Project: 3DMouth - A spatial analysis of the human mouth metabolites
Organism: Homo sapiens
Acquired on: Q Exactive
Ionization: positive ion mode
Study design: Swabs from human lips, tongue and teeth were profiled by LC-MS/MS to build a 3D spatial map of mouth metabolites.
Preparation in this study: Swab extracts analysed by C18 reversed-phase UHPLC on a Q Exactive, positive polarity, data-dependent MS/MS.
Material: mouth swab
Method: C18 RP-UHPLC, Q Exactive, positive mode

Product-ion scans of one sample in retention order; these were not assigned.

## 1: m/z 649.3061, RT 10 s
strong (>30%): 155.070
medium (5-30%): 111.045 173.083 217.110 446.068 605.285 649.313
weak (<5%): 83.051 84.886 169.834 252.887 329.291 520.335

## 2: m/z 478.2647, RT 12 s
strong (>30%): 155.070 433.207 478.265
medium (5-30%): 156.075 173.083 217.110 389.187 434.209
weak (<5%): 88.077 111.045 124.884 203.149 379.086

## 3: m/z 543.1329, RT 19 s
strong (>30%): 543.132
medium (5-30%): 112.896 114.895 201.934
weak (<5%): 116.893 140.913 196.881 201.967 207.017 212.855 365.113

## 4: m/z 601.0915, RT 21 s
strong (>30%): 96.922 527.158
medium (5-30%): 98.919 112.896 114.893 201.934 223.946 528.162 543.132
weak (<5%): 145.050 164.931 185.960 196.878 224.910 259.893 347.096 365.106 392.917 445.057 529.166 544.135

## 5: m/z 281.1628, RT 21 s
strong (>30%): 114.092 245.186
medium (5-30%): 150.077 158.117 246.189
weak (<5%): 80.948 112.896 114.893 115.095 118.123 130.159 159.121 195.003 203.034 207.014 219.076

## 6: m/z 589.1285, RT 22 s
strong (>30%): 112.896 423.081
medium (5-30%): 97.029 112.051 114.893 152.057 170.997 201.007 212.855 219.017 243.017 261.032 279.039 285.028 297.050 303.038 321.049 327.039 345.049 363.060 380.988 381.070 424.084 441.091
weak (<5%): 98.977 158.999 161.014 177.009 189.010 237.028 273.029 291.044 365.105 382.081 399.079 442.094

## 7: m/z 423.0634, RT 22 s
strong (>30%): 80.948 365.105
medium (5-30%): 82.946 85.029 98.985 366.109
weak (<5%): 96.923 97.030 112.897 114.895 127.039 145.051 156.885 180.906 182.036 185.962 191.041 196.880 201.937 203.055 239.923 259.042 267.047 281.074 353.098 365.042 365.062 367.117

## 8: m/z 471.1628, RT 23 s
strong (>30%): 351.060 471.163
medium (5-30%): 129.052 201.007 219.017 243.018 261.028 279.038 365.105
weak (<5%): 85.030 98.976 112.897 116.987 130.051 130.088 136.063 143.003 158.998 161.014 170.999 177.010 182.999 185.963 189.010 207.017 231.021 237.031 244.024 270.036 297.049 321.049 346.038 352.063 364.051 366.115 369.077

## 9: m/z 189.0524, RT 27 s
strong (>30%): 86.097
medium (5-30%): 87.101 100.076 119.002 128.952 137.012 163.028 181.038
weak (<5%): 85.029 87.045 90.948 98.977 99.046 100.991 105.964 114.093 116.965 116.987 118.088 128.071 134.976 134.997 144.139 146.961 146.998 153.958 161.961 162.969 165.010 166.998 171.057 179.025 179.971 183.021 184.015 189.055

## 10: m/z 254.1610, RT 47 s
strong (>30%): 192.077 209.103
medium (5-30%): 149.071 175.123 193.080 210.106
weak (<5%): 89.060 103.077 133.086 148.114 175.051 193.096 197.030 209.075 211.048 213.926 239.152

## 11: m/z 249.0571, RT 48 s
strong (>30%): 183.013
medium (5-30%): 111.046 116.968 118.088 165.005 175.052 181.000 182.020 192.079 193.061 203.025
weak (<5%): 83.050 85.029 87.045 100.077 112.050 129.056 132.104 149.072 155.072 161.083 180.986 184.017 203.940 206.017 208.946 217.109 221.036 226.956 227.006

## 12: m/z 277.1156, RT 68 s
strong (>30%): 88.076 277.116
medium (5-30%): 149.023 155.072 173.082 192.080
weak (<5%): 85.029 99.100 100.077 111.045 130.088 174.115 190.060 217.109 221.275 222.879 237.912 250.054 253.884 261.138 272.923

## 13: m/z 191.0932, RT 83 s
strong (>30%): 101.060 111.044 116.966 129.055 139.982 155.070 167.977 173.081
medium (5-30%): 83.050 105.965 107.960 133.065 147.067 149.073 156.076 163.030 168.980 174.087
weak (<5%): 80.946 84.961 98.957 102.064 112.048 117.967 119.003 121.078 127.077 130.059 140.984 141.980 144.962 147.093 169.976 175.052 175.089 181.039

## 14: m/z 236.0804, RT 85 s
strong (>30%): 155.070 213.923 236.084
medium (5-30%): 88.077 111.044 163.028 169.933 172.059 173.081 183.912 193.009 193.100 201.923 203.938 214.085 214.926 217.110 219.937 231.934
weak (<5%): 83.050 84.961 89.061 101.061 119.003 129.056 133.087 149.072 156.075 159.035 177.056 181.040 181.064 185.930 186.937 218.112 229.078

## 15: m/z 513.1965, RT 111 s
strong (>30%): 279.081
medium (5-30%): 151.034 173.018 257.050 257.099 259.075 280.085
weak (<5%): 129.052 152.037 173.081 187.008 213.024 253.055 258.052 258.102 259.048 261.071 281.085 297.045 385.097 386.100

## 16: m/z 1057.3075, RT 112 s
strong (>30%): 279.081 589.093
medium (5-30%): 151.036 280.085 301.063 311.018 429.110 439.064 461.045 567.110 590.096 591.109
weak (<5%): 173.020 195.003 213.014 307.370 333.002 373.000 430.123 440.074 462.056 479.068 483.040 558.763 566.118 568.123 588.109 588.960 717.151 823.208 891.988 964.837

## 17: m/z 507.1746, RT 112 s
strong (>30%): 273.064 291.075
medium (5-30%): 163.028 274.068
weak (<5%): 100.991 119.002 145.017 181.038 255.054 275.068 292.078 507.174

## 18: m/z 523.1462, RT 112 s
strong (>30%): 289.036
medium (5-30%): 179.000 271.026 288.029 290.039 291.038
weak (<5%): 116.963 134.974 160.989 173.997 176.984 180.002 218.995 245.011 272.029 306.039 307.045

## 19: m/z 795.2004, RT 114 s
strong (>30%): 432.039 433.045 561.093 562.098
medium (5-30%): 163.030 273.064 291.074 323.015 344.995 363.011 434.046 455.033 560.088 561.015 563.108
weak (<5%): 147.932 207.812 274.072 300.000 322.006 334.981 346.003 347.013 362.001 431.041 450.053 456.041 567.916 609.952

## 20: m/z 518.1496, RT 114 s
strong (>30%): 284.034 286.033 302.045
medium (5-30%): 174.000 240.045 285.038 303.047 304.045
weak (<5%): 103.957 167.083 172.004 182.025 185.984 186.000 190.014 212.036 214.014 215.993 241.049 256.027 274.038 276.034 286.004 317.037 518.154

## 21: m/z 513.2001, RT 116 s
strong (>30%): 279.081
medium (5-30%): 151.034 173.018 173.081 253.055 257.050 257.099 259.075 280.085 385.097
weak (<5%): 129.052 187.008 213.023 254.057 256.054 258.051 258.102 259.048 260.079 261.070 281.087 297.045 386.099

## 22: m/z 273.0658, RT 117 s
strong (>30%): 163.028 273.064
medium (5-30%): 100.991 119.002 137.012 145.017 181.038 255.054
weak (<5%): 123.117 126.091 159.033 161.012 164.031 182.041 187.027 203.022

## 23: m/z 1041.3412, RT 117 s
strong (>30%): 279.081 295.046 313.056 335.039 423.092 463.086 551.138 573.121 701.167 702.171
medium (5-30%): 151.036 314.065 336.048 424.101 445.074 464.090 467.058 485.070 529.165 552.141 574.122 807.245
weak (<5%): 185.012 225.007 280.088 296.056 357.027 359.043 375.037 446.082 468.070 573.037 575.133 661.677 703.181 808.246

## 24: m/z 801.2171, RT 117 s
strong (>30%): 279.081 567.109
medium (5-30%): 151.034 173.019 280.084 289.036 566.103 568.112
weak (<5%): 179.003 257.051 271.031 273.068 311.024 390.002 438.064 439.070 569.116 712.424 770.243

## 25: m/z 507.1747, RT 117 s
strong (>30%): 273.064 291.075
medium (5-30%): 163.028 274.067
weak (<5%): 100.991 119.002 145.017 164.031 181.038 255.053 275.068 292.078 507.174

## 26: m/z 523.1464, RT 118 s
strong (>30%): 289.036
medium (5-30%): 179.000 271.026 288.028 290.039 291.038
weak (<5%): 116.963 134.974 160.989 173.997 175.005 176.984 180.002 218.995 245.010 258.018 272.029 306.039 307.045

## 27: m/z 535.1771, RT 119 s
strong (>30%): 279.081
medium (5-30%): 151.034 173.018 280.084 301.127 535.177
weak (<5%): 129.054 149.020 214.058 257.103 261.076 281.091 301.033 301.070 302.135 407.084

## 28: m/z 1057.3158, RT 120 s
strong (>30%): 279.086 439.073 589.092
medium (5-30%): 151.036 301.069 311.023 429.115 437.057 461.051 483.038 512.399 567.122 568.126 590.108 591.106 717.147

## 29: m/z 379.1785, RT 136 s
strong (>30%): 379.176
medium (5-30%): 188.079 362.122
weak (<5%): 189.101 214.058 335.140 336.148 352.793 363.131

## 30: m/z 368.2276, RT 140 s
strong (>30%): 217.107
medium (5-30%): 111.044 155.070 173.081 218.110 261.133 323.170
weak (<5%): 89.061 101.061 129.055 156.076 174.087 199.096 217.078 239.093 347.134 348.132
